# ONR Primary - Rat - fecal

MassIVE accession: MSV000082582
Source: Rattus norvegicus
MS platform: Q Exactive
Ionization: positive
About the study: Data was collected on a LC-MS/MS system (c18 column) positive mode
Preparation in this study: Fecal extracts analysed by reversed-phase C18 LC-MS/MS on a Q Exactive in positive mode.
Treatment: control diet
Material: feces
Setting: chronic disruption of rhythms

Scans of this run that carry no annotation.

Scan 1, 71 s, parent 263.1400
strong (>30%): 86.0967
medium (5-30%): 70.0655 79.6608 86.2756 93.4185 150.0594 176.3742
weak (<5%): 59.6324 62.2644 70.5328

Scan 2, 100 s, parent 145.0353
strong (>30%): 84.9599 122.0193
medium (5-30%): 102.9703 121.9661
weak (<5%): 56.9653 71.9522 85.9633 97.0077 120.9808 126.9552

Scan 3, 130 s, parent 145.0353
strong (>30%): 84.9599 122.0193
medium (5-30%): 97.0077 102.9704 120.9811 121.9662
weak (<5%): 56.9653 62.9295 85.9633 117.0700

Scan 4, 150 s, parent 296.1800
strong (>30%): 232.9278 250.9388 278.1752 296.1841
medium (5-30%): 84.9601 123.9971 136.0758 158.9285 204.9357 260.1653

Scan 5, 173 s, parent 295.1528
strong (>30%): 277.1447 295.1508
medium (5-30%): 121.1028 130.1530 142.0389 199.1128 213.1291 217.1233 231.1395 259.1335

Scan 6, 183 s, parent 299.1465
strong (>30%): 299.1452
medium (5-30%): 81.0699 107.0859 133.0642 143.0861 157.1017 158.1046 197.0957 252.1816 253.1941

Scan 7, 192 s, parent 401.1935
strong (>30%): 401.1902
medium (5-30%): 85.0359 126.9320 250.1663 366.0963

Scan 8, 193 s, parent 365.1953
strong (>30%): 365.1942
medium (5-30%): 85.0648 105.0699 119.0862 143.0859 226.2270 311.2036 347.0912 347.1844 348.1428

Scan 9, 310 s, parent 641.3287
strong (>30%): 212.0660 224.0660 337.1498
medium (5-30%): 315.1675 349.1498
weak (<5%): 202.0838 213.0695 225.0694 338.1527 641.3260

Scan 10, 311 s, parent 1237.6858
strong (>30%): 202.0838 224.0660 315.1671 337.1488
medium (5-30%): 148.0736 149.1819 212.0654 327.1685 349.1483 641.3359

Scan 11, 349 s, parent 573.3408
strong (>30%): 202.0840 315.1678 327.1679
medium (5-30%): 146.0579 148.0734 203.0870 573.3410
weak (<5%): 172.0273 281.1624 316.1704

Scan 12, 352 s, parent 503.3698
strong (>30%): 503.3729
weak (<5%): 109.1015 228.1789

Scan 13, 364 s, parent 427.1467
strong (>30%): 149.0962 359.1599
medium (5-30%): 360.1634
weak (<5%): 81.0703 83.0857 95.0855 109.1012 150.0995 159.1160 188.1803

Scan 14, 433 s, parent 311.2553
strong (>30%): 311.2554
weak (<5%): 71.0861 87.9924 197.0963

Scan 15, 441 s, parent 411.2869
strong (>30%): 411.2849
medium (5-30%): 80.9480 194.8217 216.9231 226.9537 327.2299

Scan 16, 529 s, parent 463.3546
strong (>30%): 463.3557
medium (5-30%): 90.9766 434.4554 436.8715
weak (<5%): 50.9468 64.9777 76.9529 130.0092

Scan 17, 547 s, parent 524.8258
strong (>30%): 184.8892 252.8770
medium (5-30%): 320.8631
weak (<5%): 65.0847

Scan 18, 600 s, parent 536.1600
strong (>30%): 167.0557 299.0615
medium (5-30%): 73.0472 91.0575 149.0450 195.9707 263.9579 281.0514 300.0628 344.9765

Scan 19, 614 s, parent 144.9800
strong (>30%): 121.9662
medium (5-30%): 62.9295 103.9556 144.9822
weak (<5%): 122.9699

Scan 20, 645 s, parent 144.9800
strong (>30%): 121.9662
medium (5-30%): 62.9295 103.9556 144.9822
weak (<5%): 122.9698

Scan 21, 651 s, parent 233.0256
strong (>30%): 87.9773 104.0082
medium (5-30%): 76.6687 120.2820 136.3208 147.0143
weak (<5%): 53.4162 68.1758

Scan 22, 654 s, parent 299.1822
strong (>30%): 299.1828
medium (5-30%): 90.9764 135.0390 137.8822 151.0511 162.9980 165.9224 215.9377 253.1773 290.2876

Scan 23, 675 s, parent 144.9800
strong (>30%): 121.9661
medium (5-30%): 62.9295 103.9556 144.9821
weak (<5%): 122.9699

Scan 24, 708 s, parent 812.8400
strong (>30%): 64.9778 200.9523
medium (5-30%): 90.9769 158.9640 226.9515 336.9265 404.9148
weak (<5%): 472.8981 503.5403 565.5600

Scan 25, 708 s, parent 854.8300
strong (>30%): 64.9778 174.9532 200.9524 310.9276
medium (5-30%): 90.9769 158.9645 226.9512 242.9406 378.9151
weak (<5%): 446.8997

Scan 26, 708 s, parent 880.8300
strong (>30%): 64.9778 200.9523
medium (5-30%): 90.9768 158.9640 226.9519 336.9268 404.9140
weak (<5%): 379.2988 384.3839 472.9005

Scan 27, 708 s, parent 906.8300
strong (>30%): 90.9766 158.9643 226.9516
medium (5-30%): 362.9271
weak (<5%): 85.9992 194.8140 294.9387 356.0608 378.7379 430.9128
